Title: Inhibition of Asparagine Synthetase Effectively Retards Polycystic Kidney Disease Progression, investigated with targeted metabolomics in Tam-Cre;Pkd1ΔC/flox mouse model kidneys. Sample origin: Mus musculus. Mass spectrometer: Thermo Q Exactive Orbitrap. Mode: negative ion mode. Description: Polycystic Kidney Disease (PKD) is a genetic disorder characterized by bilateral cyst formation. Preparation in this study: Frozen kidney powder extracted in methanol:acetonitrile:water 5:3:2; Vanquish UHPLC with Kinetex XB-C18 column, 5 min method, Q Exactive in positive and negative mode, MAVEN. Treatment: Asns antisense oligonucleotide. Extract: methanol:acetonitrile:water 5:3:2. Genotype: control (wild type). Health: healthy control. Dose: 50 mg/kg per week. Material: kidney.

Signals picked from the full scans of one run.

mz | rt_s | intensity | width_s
188.002 | 41 | 1.1e7 | 1
243.062 | 41 | 7.8e6 | 1
212.090 | 41 | 7.6e6 | 1
447.093 | 41 | 6.9e6 | 1
417.119 | 41 | 6.8e6 | 1
187.007 | 41 | 6.2e6 | 1
333.008 | 41 | 6.1e6 | 1
213.006 | 41 | 6.0e6 | 1
158.082 | 41 | 5.7e6 | 1
217.018 | 41 | 5.1e6 | 1
283.082 | 41 | 4.8e6 | 1
337.039 | 41 | 4.8e6 | 1
269.067 | 41 | 4.6e6 | 1
204.981 | 41 | 4.2e6 | 1
178.051 | 41 | 3.4e6 | 1
148.044 | 41 | 3.3e6 | 1
194.046 | 41 | 3.0e6 | 1
279.996 | 41 | 3.0e6 | 1
263.023 | 41 | 2.9e6 | 1
218.997 | 41 | 2.9e6 | 1
213.998 | 41 | 2.8e6 | 1
200.995 | 41 | 2.7e6 | 1
213.034 | 41 | 2.7e6 | 1
208.496 | 41 | 2.6e6 | 1
129.056 | 41 | 2.5e6 | 1
184.059 | 41 | 2.3e6 | 1
214.984 | 41 | 2.2e6 | 1
179.065 | 41 | 2.0e6 | 1
295.130 | 41 | 2.0e6 | 1
195.033 | 41 | 2.0e6 | 1
433.114 | 41 | 2.0e6 | 1
112.052 | 41 | 1.8e6 | 1
208.992 | 41 | 1.8e6 | 1
187.098 | 41 | 1.8e6 | 1
224.056 | 41 | 1.8e6 | 1
387.166 | 41 | 1.6e6 | 1
280.078 | 41 | 1.5e6 | 1
172.098 | 41 | 1.4e6 | 1
363.018 | 41 | 1.4e6 | 1
351.018 | 41 | 1.4e6 | 1
266.062 | 41 | 1.3e6 | 1
131.091 | 41 | 1.3e6 | 1
194.989 | 41 | 1.3e6 | 3
230.047 | 41 | 1.3e6 | 1
153.019 | 41 | 1.2e6 | 1
232.028 | 41 | 1.1e6 | 1
151.026 | 41 | 1.1e6 | 1
215.992 | 41 | 1.0e6 | 1
248.054 | 41 | 1.0e6 | 1
164.072 | 41 | 8.3e6 | 1
142.020 | 41 | 2.0e6 | 1
294.094 | 41 | 1.7e6 | 1
362.081 | 41 | 1.6e6 | 1
376.097 | 41 | 1.6e6 | 1
444.084 | 41 | 1.1e6 | 1
458.100 | 41 | 1.1e6 | 1
358.995 | 42 | 2.9e6 | 6
246.075 | 42 | 2.4e6 | 1
203.082 | 42 | 1.7e6 | 4
181.072 | 42 | 1.3e6 | 4
232.059 | 42 | 1.2e6 | 2
127.001 | 42 | 2.3e7 | 1
291.007 | 42 | 8.6e6 | 6
373.010 | 42 | 7.5e6 | 6
469.029 | 42 | 5.4e6 | 5
455.014 | 42 | 4.7e6 | 3
537.017 | 42 | 3.8e6 | 3
551.032 | 42 | 3.4e6 | 3
209.004 | 42 | 3.4e6 | 6
440.998 | 42 | 2.1e6 | 3
619.020 | 42 | 1.9e6 | 3
633.035 | 42 | 1.9e6 | 2
523.001 | 42 | 1.8e6 | 3
701.023 | 42 | 1.3e6 | 2
715.038 | 42 | 1.2e6 | 2
306.026 | 42 | 1.2e6 | 6
145.098 | 42 | 1.1e6 | 6
605.004 | 42 | 1.1e6 | 3
276.992 | 42 | 2.6e6 | 6
223.020 | 43 | 7.5e6 | 2
156.991 | 43 | 2.7e6 | 2
538.975 | 43 | 1.2e6 | 5
141.017 | 43 | 4.9e7 | 3
305.023 | 43 | 1.4e7 | 6
387.026 | 43 | 1.0e7 | 6
403.000 | 43 | 4.4e6 | 6
485.003 | 43 | 3.4e6 | 5
388.984 | 43 | 2.9e6 | 6
567.006 | 43 | 2.9e6 | 5
552.991 | 43 | 2.7e6 | 5
634.994 | 43 | 1.9e6 | 5
649.009 | 43 | 1.9e6 | 3
279.092 | 43 | 1.5e6 | 3
716.997 | 43 | 1.2e6 | 3
456.972 | 43 | 1.1e6 | 6
620.978 | 43 | 1.1e6 | 5
374.969 | 43 | 1.0e6 | 6
127.001 | 43 | 2.0e7 | 5
320.997 | 43 | 3.2e6 | 5
470.988 | 43 | 2.8e6 | 5
306.981 | 43 | 2.0e6 | 6
568.965 | 43 | 1.1e6 | 5
263.097 | 45 | 5.2e6 | 3
227.101 | 45 | 1.2e6 | 6
180.067 | 45 | 1.4e6 | 2
112.986 | 46 | 4.3e6 | 2
141.017 | 46 | 5.0e7 | 2
181.009 | 46 | 1.0e6 | 5
156.991 | 47 | 3.3e6 | 4
142.975 | 47 | 1.4e6 | 6
99.006 | 47 | 1.3e6 | 5
127.001 | 48 | 1.0e7 | 1
130.087 | 52 | 8.4e6 | 1
180.067 | 52 | 3.8e6 | 2
130.087 | 53 | 9.5e6 | 1
145.963 | 56 | 1.9e6 | 4
116.929 | 58 | 1.0e6 | 4
145.963 | 61 | 1.8e6 | 5
83.025 | 64 | 1.1e6 | 2
83.025 | 66 | 1.1e6 | 3
116.929 | 66 | 1.0e6 | 3
83.025 | 68 | 1.0e6 | 3
164.072 | 69 | 3.3e6 | 14
116.929 | 71 | 1.1e6 | 2
116.929 | 76 | 1.0e6 | 1
145.963 | 76 | 2.0e6 | 44
116.929 | 76 | 1.1e6 | 2
83.025 | 76 | 1.1e6 | 5
188.986 | 78 | 1.5e6 | 8
116.929 | 78 | 1.1e6 | 3
188.986 | 79 | 1.8e6 | 1
188.986 | 81 | 2.1e6 | 4
116.929 | 83 | 1.1e6 | 1
116.929 | 84 | 1.1e6 | 2
116.929 | 87 | 1.0e6 | 2
192.067 | 92 | 1.3e6 | 9
116.929 | 93 | 1.1e6 | 4
116.929 | 95 | 1.0e6 | 2
172.991 | 97 | 3.2e6 | 9
116.929 | 100 | 1.0e6 | 1
116.929 | 103 | 1.1e6 | 1
207.994 | 105 | 6.4e6 | 1
295.130 | 105 | 1.3e6 | 1
334.133 | 105 | 1.1e6 | 1
429.083 | 105 | 1.0e6 | 1
199.997 | 106 | 1.3e7 | 1
231.077 | 106 | 2.4e6 | 1
200.995 | 106 | 1.2e6 | 1
203.083 | 106 | 2.1e7 | 1
261.044 | 106 | 3.7e6 | 1
212.002 | 106 | 6.2e7 | 1
215.002 | 106 | 1.8e7 | 1
447.093 | 106 | 1.9e7 | 1
385.187 | 106 | 3.3e6 | 1
245.013 | 106 | 1.6e6 | 1
243.077 | 106 | 1.6e6 | 1
445.078 | 106 | 1.5e6 | 1
263.023 | 106 | 1.2e6 | 1
417.119 | 107 | 2.2e7 | 1
433.114 | 107 | 2.5e6 | 1
153.019 | 107 | 2.4e6 | 1
383.171 | 107 | 1.3e6 | 1
178.067 | 107 | 1.9e7 | 2
263.059 | 107 | 4.1e6 | 1
268.155 | 107 | 1.9e6 | 2
179.065 | 107 | 1.7e6 | 2
357.141 | 107 | 4.2e6 | 2
373.187 | 107 | 2.0e6 | 1
207.012 | 107 | 1.4e6 | 1
185.075 | 107 | 3.8e7 | 2
187.007 | 107 | 2.0e7 | 1
186.073 | 107 | 3.3e6 | 1
309.101 | 107 | 1.6e6 | 1
293.064 | 107 | 1.4e6 | 1
336.149 | 107 | 1.1e6 | 1
192.083 | 108 | 3.1e7 | 1
333.008 | 108 | 1.2e7 | 1
371.157 | 108 | 7.6e6 | 1
363.018 | 108 | 4.2e6 | 1
193.080 | 108 | 2.7e6 | 1
380.175 | 108 | 1.1e6 | 1
303.145 | 108 | 1.1e6 | 1
321.044 | 108 | 5.2e7 | 1
199.090 | 108 | 1.5e7 | 1
337.039 | 108 | 1.2e7 | 2
351.018 | 108 | 1.1e7 | 1
461.109 | 108 | 7.3e6 | 1
385.172 | 108 | 5.4e6 | 1
537.234 | 108 | 2.8e6 | 1
399.188 | 108 | 2.5e6 | 2
273.171 | 108 | 1.6e6 | 1
367.013 | 108 | 1.3e6 | 1
200.088 | 108 | 1.2e6 | 2
342.088 | 108 | 1.0e6 | 1
349.002 | 108 | 1.6e7 | 1
514.284 | 108 | 1.0e7 | 2
431.135 | 108 | 2.8e6 | 1
512.269 | 108 | 1.3e6 | 1
361.202 | 108 | 1.2e6 | 2
367.049 | 108 | 1.1e6 | 2
